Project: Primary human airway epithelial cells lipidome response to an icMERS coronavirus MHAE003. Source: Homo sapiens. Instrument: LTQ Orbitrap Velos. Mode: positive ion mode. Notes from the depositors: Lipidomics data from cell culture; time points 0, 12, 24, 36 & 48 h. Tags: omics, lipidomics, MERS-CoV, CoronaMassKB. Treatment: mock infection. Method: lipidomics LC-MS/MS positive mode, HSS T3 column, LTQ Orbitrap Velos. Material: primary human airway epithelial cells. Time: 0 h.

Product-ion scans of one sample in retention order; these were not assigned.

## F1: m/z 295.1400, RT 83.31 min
<peaks>
140.159 -> 1.00
235.248 -> 0.56
178.154 -> 0.41
138.155 -> 0.22
179.171 -> 0.17
279.182 -> 0.16
209.207 -> 0.16
234.288 -> 0.13
133.055 -> 0.10
217.173 -> 0.09
192.180 -> 0.08
166.194 -> 0.07
254.121 -> 0.07
250.227 -> 0.06
</peaks>

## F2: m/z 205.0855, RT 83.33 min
<peaks>
163.018 -> 1.00
177.209 -> 0.20
147.189 -> 0.17
188.203 -> 0.14
164.039 -> 0.09
134.016 -> 0.07
88.115 -> 0.04
99.056 -> 0.03
</peaks>

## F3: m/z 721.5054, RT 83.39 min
<peaks>
703.782 -> 1.00
595.609 -> 0.59
661.494 -> 0.54
184.176 -> 0.41
597.786 -> 0.37
704.740 -> 0.34
703.008 -> 0.30
636.375 -> 0.29
663.655 -> 0.22
685.784 -> 0.19
650.637 -> 0.13
594.898 -> 0.13
677.546 -> 0.12
551.697 -> 0.11
</peaks>

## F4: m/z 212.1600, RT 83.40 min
<peaks>
153.197 -> 1.00
126.157 -> 0.83
141.049 -> 0.13
168.206 -> 0.10
133.857 -> 0.04
</peaks>

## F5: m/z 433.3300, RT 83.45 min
<peaks>
98.984 -> 1.00
210.951 -> 0.16
162.009 -> 0.10
178.029 -> 0.09
208.954 -> 0.08
137.001 -> 0.07
392.853 -> 0.07
416.367 -> 0.06
186.154 -> 0.06
97.101 -> 0.05
115.909 -> 0.05
207.831 -> 0.05
187.150 -> 0.05
193.936 -> 0.04
</peaks>

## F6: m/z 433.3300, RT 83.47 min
<peaks>
416.421 -> 1.00
374.285 -> 0.42
323.036 -> 0.38
417.477 -> 0.29
376.255 -> 0.25
321.093 -> 0.18
390.465 -> 0.14
325.103 -> 0.12
335.311 -> 0.10
350.197 -> 0.10
375.215 -> 0.10
330.256 -> 0.09
349.331 -> 0.09
404.129 -> 0.08
</peaks>

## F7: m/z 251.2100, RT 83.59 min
<peaks>
154.198 -> 1.00
233.296 -> 0.38
191.216 -> 0.16
154.993 -> 0.04
</peaks>

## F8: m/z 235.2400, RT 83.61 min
<peaks>
178.222 -> 1.00
193.117 -> 0.96
218.257 -> 0.24
179.138 -> 0.23
176.207 -> 0.15
177.177 -> 0.12
133.133 -> 0.06
194.068 -> 0.05
154.052 -> 0.05
188.929 -> 0.04
148.855 -> 0.04
147.115 -> 0.04
134.039 -> 0.03
199.009 -> 0.03
</peaks>

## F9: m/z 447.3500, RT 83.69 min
<peaks>
289.240 -> 1.00
141.110 -> 0.73
431.088 -> 0.52
307.359 -> 0.38
429.484 -> 0.32
99.130 -> 0.14
235.195 -> 0.09
387.363 -> 0.09
362.194 -> 0.08
389.248 -> 0.07
149.114 -> 0.06
363.204 -> 0.06
289.869 -> 0.05
412.489 -> 0.05
</peaks>

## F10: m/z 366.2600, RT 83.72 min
<peaks>
154.120 -> 1.00
268.299 -> 0.52
348.213 -> 0.40
318.825 -> 0.30
264.972 -> 0.29
109.049 -> 0.25
</peaks>

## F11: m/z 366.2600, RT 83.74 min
<peaks>
348.348 -> 1.00
349.402 -> 0.43
306.237 -> 0.27
154.099 -> 0.19
282.286 -> 0.12
309.190 -> 0.10
307.298 -> 0.10
330.186 -> 0.10
321.401 -> 0.10
295.335 -> 0.09
324.361 -> 0.09
252.267 -> 0.08
264.178 -> 0.07
240.162 -> 0.07
</peaks>

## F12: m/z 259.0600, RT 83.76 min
<peaks>
162.128 -> 1.00
185.156 -> 0.64
217.200 -> 0.30
198.175 -> 0.27
202.252 -> 0.19
171.219 -> 0.18
229.224 -> 0.16
154.103 -> 0.12
213.259 -> 0.10
138.185 -> 0.10
175.177 -> 0.09
229.955 -> 0.08
162.948 -> 0.08
185.994 -> 0.06
</peaks>

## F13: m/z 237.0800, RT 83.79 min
<peaks>
195.036 -> 1.00
116.968 -> 0.36
237.083 -> 0.12
134.979 -> 0.04
</peaks>

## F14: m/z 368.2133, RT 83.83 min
<peaks>
350.427 -> 1.00
308.322 -> 0.23
310.269 -> 0.19
349.420 -> 0.15
333.225 -> 0.10
284.255 -> 0.10
283.048 -> 0.08
332.370 -> 0.08
298.111 -> 0.08
281.338 -> 0.06
257.259 -> 0.05
311.376 -> 0.05
133.157 -> 0.05
306.230 -> 0.05
</peaks>

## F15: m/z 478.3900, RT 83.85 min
<peaks>
419.853 -> 1.00
360.839 -> 0.65
322.915 -> 0.41
418.856 -> 0.24
263.901 -> 0.22
304.904 -> 0.18
281.912 -> 0.11
359.843 -> 0.10
102.128 -> 0.04
123.117 -> 0.04
437.864 -> 0.04
</peaks>

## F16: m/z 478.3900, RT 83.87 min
<peaks>
460.548 -> 1.00
461.551 -> 0.72
459.662 -> 0.46
393.303 -> 0.43
420.294 -> 0.33
421.317 -> 0.28
418.369 -> 0.18
419.170 -> 0.16
469.781 -> 0.12
295.933 -> 0.11
394.201 -> 0.10
414.768 -> 0.10
371.408 -> 0.09
416.505 -> 0.09
</peaks>

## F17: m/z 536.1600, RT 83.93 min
<peaks>
299.062 -> 1.00
476.870 -> 0.87
415.036 -> 0.53
281.051 -> 0.52
417.857 -> 0.39
149.045 -> 0.37
359.028 -> 0.17
167.055 -> 0.15
320.919 -> 0.14
344.976 -> 0.13
451.862 -> 0.10
503.107 -> 0.10
223.063 -> 0.09
221.084 -> 0.09
</peaks>

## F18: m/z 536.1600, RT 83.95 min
<peaks>
519.253 -> 1.00
503.285 -> 0.32
281.207 -> 0.18
517.675 -> 0.05
476.920 -> 0.04
475.857 -> 0.03
</peaks>

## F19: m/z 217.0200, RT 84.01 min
<peaks>
199.185 -> 1.00
157.192 -> 0.96
158.142 -> 0.64
173.192 -> 0.43
156.186 -> 0.42
176.157 -> 0.41
143.155 -> 0.34
200.247 -> 0.33
198.241 -> 0.32
155.051 -> 0.27
145.973 -> 0.18
111.086 -> 0.12
125.057 -> 0.11
112.123 -> 0.07
</peaks>

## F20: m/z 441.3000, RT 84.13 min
<peaks>
423.453 -> 1.00
381.422 -> 0.42
424.427 -> 0.37
315.212 -> 0.34
356.026 -> 0.28
357.377 -> 0.26
383.359 -> 0.25
359.424 -> 0.12
397.433 -> 0.11
399.458 -> 0.11
301.340 -> 0.10
380.724 -> 0.09
213.207 -> 0.09
422.442 -> 0.08
</peaks>

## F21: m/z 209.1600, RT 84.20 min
<peaks>
191.218 -> 1.00
149.119 -> 0.63
167.151 -> 0.53
192.133 -> 0.05
189.962 -> 0.05
139.108 -> 0.04
</peaks>

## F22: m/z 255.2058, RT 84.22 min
<peaks>
237.266 -> 1.00
238.181 -> 0.28
196.209 -> 0.11
209.259 -> 0.08
213.227 -> 0.07
181.220 -> 0.05
</peaks>

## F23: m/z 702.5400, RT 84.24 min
<peaks>
364.380 -> 1.00
339.364 -> 0.30
684.793 -> 0.23
685.678 -> 0.14
644.506 -> 0.05
392.381 -> 0.05
390.475 -> 0.05
617.984 -> 0.05
503.477 -> 0.04
365.120 -> 0.04
683.951 -> 0.04
642.982 -> 0.03
</peaks>

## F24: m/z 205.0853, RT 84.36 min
<peaks>
163.170 -> 1.00
145.192 -> 0.21
135.085 -> 0.15
147.073 -> 0.13
132.135 -> 0.11
147.946 -> 0.08
173.789 -> 0.07
112.086 -> 0.05
</peaks>

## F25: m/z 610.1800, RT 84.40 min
<peaks>
355.070 -> 1.00
591.663 -> 0.57
353.397 -> 0.48
285.010 -> 0.45
297.335 -> 0.44
296.331 -> 0.40
352.394 -> 0.33
221.084 -> 0.32
299.062 -> 0.30
149.045 -> 0.21
239.095 -> 0.17
400.985 -> 0.13
592.666 -> 0.12
281.051 -> 0.12
</peaks>

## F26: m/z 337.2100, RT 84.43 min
<peaks>
277.232 -> 1.00
279.301 -> 0.86
295.308 -> 0.51
255.243 -> 0.42
253.274 -> 0.41
249.192 -> 0.35
293.344 -> 0.35
213.234 -> 0.30
281.300 -> 0.22
211.022 -> 0.19
137.129 -> 0.18
263.305 -> 0.18
251.925 -> 0.17
194.898 -> 0.17
</peaks>

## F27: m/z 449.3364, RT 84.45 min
<peaks>
123.118 -> 1.00
179.027 -> 0.77
95.086 -> 0.67
111.117 -> 0.54
101.024 -> 0.47
407.129 -> 0.46
152.071 -> 0.46
105.903 -> 0.46
186.916 -> 0.45
375.294 -> 0.41
199.823 -> 0.39
</peaks>

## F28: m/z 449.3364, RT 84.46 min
<peaks>
389.398 -> 1.00
432.407 -> 0.74
391.333 -> 0.60
390.315 -> 0.55
433.297 -> 0.48
413.460 -> 0.44
365.386 -> 0.41
364.289 -> 0.38
405.268 -> 0.38
400.394 -> 0.37
407.456 -> 0.34
367.211 -> 0.28
309.347 -> 0.22
440.697 -> 0.20
</peaks>

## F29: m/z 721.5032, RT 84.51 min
<peaks>
703.887 -> 1.00
184.173 -> 0.73
595.539 -> 0.53
597.769 -> 0.49
702.862 -> 0.47
704.711 -> 0.46
636.620 -> 0.40
685.802 -> 0.38
662.785 -> 0.34
661.712 -> 0.34
660.999 -> 0.32
713.098 -> 0.23
691.326 -> 0.22
637.625 -> 0.22
</peaks>

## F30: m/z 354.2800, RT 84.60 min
<peaks>
103.105 -> 1.00
175.142 -> 0.72
337.366 -> 0.40
118.143 -> 0.40
</peaks>

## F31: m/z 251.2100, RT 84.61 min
<peaks>
154.178 -> 1.00
153.188 -> 0.15
180.215 -> 0.14
193.241 -> 0.12
139.184 -> 0.12
154.967 -> 0.10
209.210 -> 0.08
175.185 -> 0.07
195.065 -> 0.06
205.257 -> 0.06
140.081 -> 0.05
168.201 -> 0.03
</peaks>

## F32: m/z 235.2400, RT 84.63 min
<peaks>
118.120 -> 1.00
138.152 -> 0.19
217.251 -> 0.18
193.122 -> 0.15
178.228 -> 0.14
132.149 -> 0.07
175.144 -> 0.06
153.175 -> 0.05
</peaks>

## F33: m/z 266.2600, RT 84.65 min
<peaks>
180.231 -> 1.00
209.237 -> 0.69
248.291 -> 0.27
152.191 -> 0.17
206.224 -> 0.13
154.192 -> 0.12
249.312 -> 0.12
181.163 -> 0.07
210.160 -> 0.07
168.113 -> 0.06
207.192 -> 0.04
</peaks>

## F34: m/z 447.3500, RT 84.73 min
<peaks>
289.156 -> 1.00
141.164 -> 0.82
431.250 -> 0.56
307.325 -> 0.37
99.138 -> 0.19
389.323 -> 0.12
430.409 -> 0.11
149.189 -> 0.08
289.800 -> 0.07
387.390 -> 0.06
411.506 -> 0.05
412.499 -> 0.05
388.404 -> 0.05
362.208 -> 0.05
</peaks>

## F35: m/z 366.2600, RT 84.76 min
<peaks>
348.422 -> 1.00
281.031 -> 0.19
324.245 -> 0.17
323.356 -> 0.13
309.246 -> 0.11
325.658 -> 0.10
140.114 -> 0.08
294.318 -> 0.08
149.176 -> 0.07
282.293 -> 0.06
263.324 -> 0.06
336.229 -> 0.06
314.792 -> 0.05
213.121 -> 0.05
</peaks>

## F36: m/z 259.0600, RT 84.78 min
<peaks>
162.194 -> 1.00
185.213 -> 0.88
229.277 -> 0.36
199.256 -> 0.32
202.233 -> 0.32
240.289 -> 0.26
157.100 -> 0.23
162.992 -> 0.13
223.272 -> 0.13
104.133 -> 0.13
227.289 -> 0.12
177.032 -> 0.09
175.202 -> 0.08
123.152 -> 0.06
</peaks>

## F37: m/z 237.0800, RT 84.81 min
<peaks>
195.036 -> 1.00
116.968 -> 0.35
237.083 -> 0.11
134.979 -> 0.04
</peaks>

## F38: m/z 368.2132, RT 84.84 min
<peaks>
132.156 -> 1.00
350.331 -> 0.13
351.347 -> 0.08
308.252 -> 0.03
</peaks>

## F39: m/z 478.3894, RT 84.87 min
<peaks>
360.839 -> 1.00
419.853 -> 0.91
322.915 -> 0.37
263.901 -> 0.33
418.856 -> 0.29
359.843 -> 0.23
304.905 -> 0.19
281.912 -> 0.17
378.848 -> 0.05
264.909 -> 0.05
167.993 -> 0.04
102.128 -> 0.04
109.101 -> 0.04
437.860 -> 0.03
</peaks>

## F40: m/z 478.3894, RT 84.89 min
<peaks>
461.560 -> 1.00
419.363 -> 0.65
420.488 -> 0.51
459.658 -> 0.41
393.318 -> 0.39
418.470 -> 0.38
360.811 -> 0.17
436.486 -> 0.17
417.727 -> 0.16
469.834 -> 0.15
433.733 -> 0.14
468.931 -> 0.13
335.281 -> 0.12
394.088 -> 0.12
</peaks>

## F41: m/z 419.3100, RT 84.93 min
<peaks>
360.839 -> 1.00
149.023 -> 0.27
359.838 -> 0.04
378.850 -> 0.03
</peaks>

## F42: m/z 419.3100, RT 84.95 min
<peaks>
275.264 -> 1.00
127.113 -> 0.61
401.391 -> 0.44
293.253 -> 0.39
359.276 -> 0.21
149.066 -> 0.17
402.432 -> 0.16
361.125 -> 0.12
167.177 -> 0.07
362.142 -> 0.06
375.412 -> 0.05
377.247 -> 0.05
360.354 -> 0.04
334.159 -> 0.04
</peaks>

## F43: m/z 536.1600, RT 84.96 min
<peaks>
476.870 -> 1.00
299.062 -> 0.90
415.036 -> 0.48
281.051 -> 0.46
417.857 -> 0.37
149.045 -> 0.32
359.028 -> 0.16
167.055 -> 0.13
320.919 -> 0.13
451.863 -> 0.11
503.107 -> 0.11
344.976 -> 0.10
322.915 -> 0.08
358.844 -> 0.08
</peaks>

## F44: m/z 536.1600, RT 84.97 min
<peaks>
519.202 -> 1.00
503.266 -> 0.35
281.164 -> 0.20
477.062 -> 0.19
476.078 -> 0.19
418.018 -> 0.10
435.984 -> 0.10
478.189 -> 0.07
517.674 -> 0.06
519.877 -> 0.04
</peaks>

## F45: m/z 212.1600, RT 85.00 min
<peaks>
155.191 -> 1.00
111.034 -> 0.12
156.140 -> 0.08
111.997 -> 0.05
166.880 -> 0.04
141.142 -> 0.03
192.913 -> 0.03
177.216 -> 0.03
</peaks>

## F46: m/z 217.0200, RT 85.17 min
<peaks>
157.110 -> 1.00
158.142 -> 0.21
175.004 -> 0.19
159.111 -> 0.12
176.137 -> 0.08
189.139 -> 0.07
161.206 -> 0.05
</peaks>

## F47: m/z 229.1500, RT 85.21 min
<peaks>
169.177 -> 1.00
211.247 -> 0.67
171.151 -> 0.25
111.128 -> 0.07
169.941 -> 0.05
141.002 -> 0.04
</peaks>

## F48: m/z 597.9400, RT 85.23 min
<peaks>
580.654 -> 1.00
579.563 -> 0.73
538.312 -> 0.64
513.311 -> 0.50
581.672 -> 0.40
540.532 -> 0.33
537.521 -> 0.31
539.395 -> 0.19
509.682 -> 0.18
554.745 -> 0.16
435.348 -> 0.14
453.408 -> 0.14
525.338 -> 0.12
541.706 -> 0.12
</peaks>

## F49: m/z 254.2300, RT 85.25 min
<peaks>
236.276 -> 1.00
196.233 -> 0.72
235.280 -> 0.45
237.270 -> 0.43
138.171 -> 0.40
197.234 -> 0.39
178.221 -> 0.19
152.091 -> 0.15
212.197 -> 0.09
140.169 -> 0.08
</peaks>

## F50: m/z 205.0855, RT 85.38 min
<peaks>
149.100 -> 1.00
163.172 -> 0.63
187.185 -> 0.30
149.985 -> 0.25
147.133 -> 0.15
164.059 -> 0.14
188.223 -> 0.09
135.164 -> 0.08
160.179 -> 0.07
177.182 -> 0.04
183.065 -> 0.04
81.014 -> 0.04
121.165 -> 0.04
</peaks>

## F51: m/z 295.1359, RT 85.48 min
<peaks>
277.346 -> 1.00
278.344 -> 0.59
181.225 -> 0.29
237.266 -> 0.14
179.128 -> 0.06
239.131 -> 0.06
182.151 -> 0.05
253.262 -> 0.05
153.991 -> 0.04
250.294 -> 0.04
</peaks>

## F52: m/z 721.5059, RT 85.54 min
<peaks>
703.859 -> 1.00
704.901 -> 0.73
597.616 -> 0.62
184.124 -> 0.55
595.576 -> 0.39
702.902 -> 0.37
636.311 -> 0.34
580.749 -> 0.28
663.570 -> 0.25
678.796 -> 0.25
661.731 -> 0.23
677.685 -> 0.18
412.358 -> 0.17
637.385 -> 0.17
</peaks>

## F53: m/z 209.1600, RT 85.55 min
<peaks>
191.178 -> 1.00
167.218 -> 0.31
152.177 -> 0.19
153.158 -> 0.06
</peaks>

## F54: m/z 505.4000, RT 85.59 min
<peaks>
447.431 -> 1.00
445.508 -> 0.73
420.425 -> 0.48
443.513 -> 0.45
469.523 -> 0.44
283.300 -> 0.33
421.347 -> 0.30
441.488 -> 0.30
363.183 -> 0.28
497.174 -> 0.25
341.323 -> 0.23
427.316 -> 0.23
343.343 -> 0.22
459.741 -> 0.21
</peaks>

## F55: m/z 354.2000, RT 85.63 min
<peaks>
103.116 -> 1.00
175.171 -> 0.63
337.383 -> 0.45
294.316 -> 0.04
</peaks>

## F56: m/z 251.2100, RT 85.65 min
<peaks>
154.202 -> 1.00
191.242 -> 0.24
124.138 -> 0.15
139.158 -> 0.14
209.218 -> 0.07
195.232 -> 0.06
117.044 -> 0.06
175.208 -> 0.05
152.167 -> 0.05
151.089 -> 0.04
138.121 -> 0.03
</peaks>

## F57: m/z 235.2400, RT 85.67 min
<peaks>
118.151 -> 1.00
178.222 -> 0.17
175.141 -> 0.09
118.888 -> 0.05
136.168 -> 0.04
165.179 -> 0.03
</peaks>

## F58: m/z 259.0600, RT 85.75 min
<peaks>
162.197 -> 1.00
200.197 -> 0.82
198.254 -> 0.73
199.248 -> 0.63
242.277 -> 0.50
202.200 -> 0.47
217.148 -> 0.42
203.172 -> 0.34
216.234 -> 0.23
231.265 -> 0.20
201.083 -> 0.18
213.248 -> 0.16
230.075 -> 0.16
228.120 -> 0.13
</peaks>

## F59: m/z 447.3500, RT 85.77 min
<peaks>
149.023 -> 1.00
361.027 -> 0.19
235.142 -> 0.16
168.990 -> 0.10
227.039 -> 0.08
246.112 -> 0.08
324.999 -> 0.07
222.957 -> 0.07
236.164 -> 0.07
396.738 -> 0.07
247.876 -> 0.06
117.889 -> 0.06
348.348 -> 0.06
286.161 -> 0.06
</peaks>

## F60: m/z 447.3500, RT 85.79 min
<peaks>
289.175 -> 1.00
141.117 -> 0.78
429.454 -> 0.54
387.266 -> 0.40
430.740 -> 0.35
307.369 -> 0.29
431.395 -> 0.25
389.382 -> 0.19
99.129 -> 0.16
362.320 -> 0.08
388.311 -> 0.08
290.261 -> 0.07
363.273 -> 0.07
329.357 -> 0.06
</peaks>

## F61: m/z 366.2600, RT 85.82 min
<peaks>
348.421 -> 1.00
349.264 -> 0.64
306.243 -> 0.44
324.284 -> 0.20
309.209 -> 0.19
308.233 -> 0.17
330.296 -> 0.12
252.299 -> 0.10
310.323 -> 0.10
331.259 -> 0.09
281.261 -> 0.07
358.221 -> 0.07
295.282 -> 0.06
296.305 -> 0.06
</peaks>

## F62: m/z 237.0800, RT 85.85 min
<peaks>
195.036 -> 1.00
116.968 -> 0.36
237.083 -> 0.11
134.979 -> 0.04
</peaks>

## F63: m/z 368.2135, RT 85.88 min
<peaks>
351.326 -> 1.00
310.319 -> 0.42
308.321 -> 0.41
311.243 -> 0.26
309.339 -> 0.23
123.015 -> 0.10
352.333 -> 0.10
325.783 -> 0.10
266.258 -> 0.07
199.136 -> 0.07
214.213 -> 0.07
234.759 -> 0.07
88.031 -> 0.06
272.312 -> 0.06
</peaks>

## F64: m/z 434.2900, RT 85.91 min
<peaks>
98.984 -> 1.00
162.007 -> 0.12
178.026 -> 0.11
210.948 -> 0.09
208.954 -> 0.08
232.024 -> 0.06
357.849 -> 0.06
146.959 -> 0.05
218.767 -> 0.05
97.903 -> 0.05
134.839 -> 0.05
</peaks>

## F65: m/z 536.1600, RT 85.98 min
<peaks>
476.870 -> 1.00
299.062 -> 0.72
417.857 -> 0.46
415.036 -> 0.39
281.051 -> 0.39
149.045 -> 0.27
320.919 -> 0.15
451.862 -> 0.13
359.028 -> 0.11
167.055 -> 0.10
344.976 -> 0.10
358.844 -> 0.09
322.914 -> 0.09
434.860 -> 0.08
</peaks>

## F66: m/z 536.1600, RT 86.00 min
<peaks>
519.282 -> 1.00
503.286 -> 0.32
281.167 -> 0.18
517.922 -> 0.06
519.928 -> 0.05
477.139 -> 0.04
</peaks>

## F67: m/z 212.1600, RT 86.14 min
<peaks>
140.184 -> 1.00
152.195 -> 0.54
195.202 -> 0.44
97.125 -> 0.14
180.219 -> 0.13
177.206 -> 0.12
123.015 -> 0.11
107.981 -> 0.11
110.096 -> 0.08
95.111 -> 0.07
96.086 -> 0.05
129.099 -> 0.05
181.104 -> 0.05
163.133 -> 0.04
</peaks>

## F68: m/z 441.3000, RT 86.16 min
<peaks>
423.517 -> 1.00
357.256 -> 0.58
381.388 -> 0.41
424.516 -> 0.29
315.319 -> 0.26
356.109 -> 0.25
385.374 -> 0.21
383.318 -> 0.20
432.899 -> 0.13
382.329 -> 0.12
405.406 -> 0.11
399.469 -> 0.10
253.291 -> 0.08
296.365 -> 0.07
</peaks>

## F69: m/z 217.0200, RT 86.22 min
<peaks>
199.221 -> 1.00
157.179 -> 0.86
158.071 -> 0.53
159.024 -> 0.26
147.107 -> 0.26
161.116 -> 0.25
176.197 -> 0.21
171.022 -> 0.14
144.114 -> 0.11
103.097 -> 0.08
202.797 -> 0.07
154.129 -> 0.07
144.992 -> 0.06
189.209 -> 0.05
</peaks>

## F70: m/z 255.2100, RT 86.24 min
<peaks>
197.238 -> 1.00
219.279 -> 0.70
155.170 -> 0.43
183.213 -> 0.39
138.147 -> 0.23
209.203 -> 0.21
97.989 -> 0.20
211.146 -> 0.14
222.177 -> 0.13
137.148 -> 0.12
157.141 -> 0.11
163.146 -> 0.08
227.268 -> 0.07
129.049 -> 0.07
</peaks>

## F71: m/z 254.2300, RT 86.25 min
<peaks>
152.201 -> 1.00
178.188 -> 0.58
180.216 -> 0.48
195.207 -> 0.47
169.150 -> 0.15
226.225 -> 0.13
218.754 -> 0.12
238.285 -> 0.12
184.176 -> 0.10
213.180 -> 0.09
222.176 -> 0.09
129.164 -> 0.08
172.183 -> 0.07
149.158 -> 0.06
</peaks>

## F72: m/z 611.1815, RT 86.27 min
<peaks>
357.068 -> 1.00
285.009 -> 0.90
287.007 -> 0.68
355.070 -> 0.63
221.084 -> 0.59
149.045 -> 0.56
301.059 -> 0.40
356.070 -> 0.40
299.062 -> 0.38
286.010 -> 0.37
239.095 -> 0.37
223.080 -> 0.26
167.055 -> 0.23
420.991 -> 0.22
</peaks>

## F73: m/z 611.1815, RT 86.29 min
<peaks>
357.233 -> 1.00
355.198 -> 0.54
356.224 -> 0.33
594.733 -> 0.22
593.851 -> 0.12
595.680 -> 0.11
579.431 -> 0.10
373.352 -> 0.07
527.474 -> 0.06
283.215 -> 0.06
281.251 -> 0.05
553.562 -> 0.04
221.199 -> 0.04
569.502 -> 0.04
</peaks>

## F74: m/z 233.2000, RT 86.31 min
<peaks>
172.986 -> 1.00
189.234 -> 0.49
205.189 -> 0.46
218.191 -> 0.39
135.060 -> 0.31
158.035 -> 0.29
162.199 -> 0.26
169.189 -> 0.18
148.107 -> 0.10
204.260 -> 0.08
58.044 -> 0.08
206.192 -> 0.07
190.089 -> 0.06
</peaks>

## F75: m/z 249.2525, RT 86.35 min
<peaks>
132.146 -> 1.00
118.158 -> 0.30
</peaks>

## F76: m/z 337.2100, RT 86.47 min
<peaks>
279.335 -> 1.00
179.220 -> 0.84
295.296 -> 0.54
265.097 -> 0.41
292.291 -> 0.37
252.264 -> 0.28
245.062 -> 0.22
137.154 -> 0.21
205.252 -> 0.20
267.290 -> 0.18
189.234 -> 0.17
278.258 -> 0.17
302.292 -> 0.15
154.110 -> 0.14
</peaks>

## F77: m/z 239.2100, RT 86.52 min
<peaks>
221.261 -> 1.00
182.217 -> 0.41
139.184 -> 0.17
197.176 -> 0.12
179.160 -> 0.11
178.191 -> 0.04
</peaks>

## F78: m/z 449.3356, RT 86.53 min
<peaks>
431.524 -> 1.00
389.258 -> 0.25
432.446 -> 0.23
433.359 -> 0.16
407.425 -> 0.14
390.441 -> 0.12
364.350 -> 0.10
391.401 -> 0.10
387.340 -> 0.08
141.122 -> 0.07
307.177 -> 0.06
405.328 -> 0.06
365.388 -> 0.06
371.418 -> 0.05
</peaks>

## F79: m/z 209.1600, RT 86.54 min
<peaks>
191.125 -> 1.00
149.126 -> 0.49
167.130 -> 0.41
152.132 -> 0.20
181.164 -> 0.06
</peaks>

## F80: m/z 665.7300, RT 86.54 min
<peaks>
665.736 -> 1.00
352.393 -> 0.73
646.721 -> 0.22
353.397 -> 0.22
647.725 -> 0.15
356.389 -> 0.08
338.378 -> 0.03
</peaks>

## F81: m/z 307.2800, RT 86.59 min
<peaks>
265.249 -> 1.00
195.233 -> 0.44
223.234 -> 0.43
196.197 -> 0.35
232.038 -> 0.34
139.163 -> 0.27
189.228 -> 0.24
277.700 -> 0.22
257.067 -> 0.22
253.084 -> 0.20
155.932 -> 0.17
173.131 -> 0.17
168.207 -> 0.15
</peaks>

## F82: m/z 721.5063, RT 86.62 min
<peaks>
703.850 -> 1.00
702.905 -> 0.61
184.103 -> 0.51
661.281 -> 0.46
595.632 -> 0.45
636.567 -> 0.44
663.951 -> 0.34
704.951 -> 0.34
661.974 -> 0.29
663.126 -> 0.26
551.683 -> 0.22
580.865 -> 0.21
617.807 -> 0.19
623.724 -> 0.19
</peaks>

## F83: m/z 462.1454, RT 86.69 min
<peaks>
445.084 -> 1.00
402.014 -> 0.11
443.475 -> 0.09
377.361 -> 0.07
453.773 -> 0.05
417.999 -> 0.05
404.294 -> 0.04
403.345 -> 0.04
419.136 -> 0.03
446.108 -> 0.03
427.456 -> 0.03
</peaks>

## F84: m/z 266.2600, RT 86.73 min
<peaks>
209.258 -> 1.00
194.247 -> 0.72
208.225 -> 0.19
206.247 -> 0.15
210.163 -> 0.10
153.202 -> 0.05
195.092 -> 0.04
193.184 -> 0.03
</peaks>

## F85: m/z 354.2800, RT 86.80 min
<peaks>
103.080 -> 1.00
175.151 -> 0.75
337.336 -> 0.47
118.129 -> 0.46
294.268 -> 0.04
</peaks>

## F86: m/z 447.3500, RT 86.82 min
<peaks>
289.230 -> 1.00
141.137 -> 0.76
431.067 -> 0.54
429.457 -> 0.33
307.350 -> 0.23
387.310 -> 0.23
389.334 -> 0.12
235.298 -> 0.08
149.139 -> 0.07
388.193 -> 0.06
362.280 -> 0.05
403.465 -> 0.05
404.404 -> 0.05
305.223 -> 0.04
</peaks>

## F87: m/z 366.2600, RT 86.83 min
<peaks>
154.120 -> 1.00
268.300 -> 0.27
348.228 -> 0.25
296.230 -> 0.18
348.291 -> 0.18
117.912 -> 0.17
305.883 -> 0.17
208.812 -> 0.17
125.895 -> 0.15
</peaks>

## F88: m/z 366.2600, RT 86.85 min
<peaks>
348.413 -> 1.00
349.406 -> 0.50
306.210 -> 0.17
308.306 -> 0.14
309.262 -> 0.12
221.240 -> 0.11
307.280 -> 0.10
240.280 -> 0.08
322.178 -> 0.07
195.037 -> 0.07
294.296 -> 0.06
279.224 -> 0.05
229.166 -> 0.05
323.374 -> 0.05
</peaks>

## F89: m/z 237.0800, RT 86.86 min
<peaks>
195.036 -> 1.00
116.968 -> 0.37
237.083 -> 0.12
134.979 -> 0.04
</peaks>

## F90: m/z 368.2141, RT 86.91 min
<peaks>
132.175 -> 1.00
350.297 -> 0.18
351.309 -> 0.08
308.349 -> 0.04
310.200 -> 0.04
</peaks>

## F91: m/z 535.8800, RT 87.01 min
<peaks>
476.870 -> 1.00
299.062 -> 0.70
415.036 -> 0.40
417.857 -> 0.40
281.051 -> 0.39
149.045 -> 0.26
320.919 -> 0.14
451.862 -> 0.11
359.028 -> 0.11
167.055 -> 0.10
434.860 -> 0.10
503.107 -> 0.09
322.914 -> 0.09
358.842 -> 0.08
</peaks>
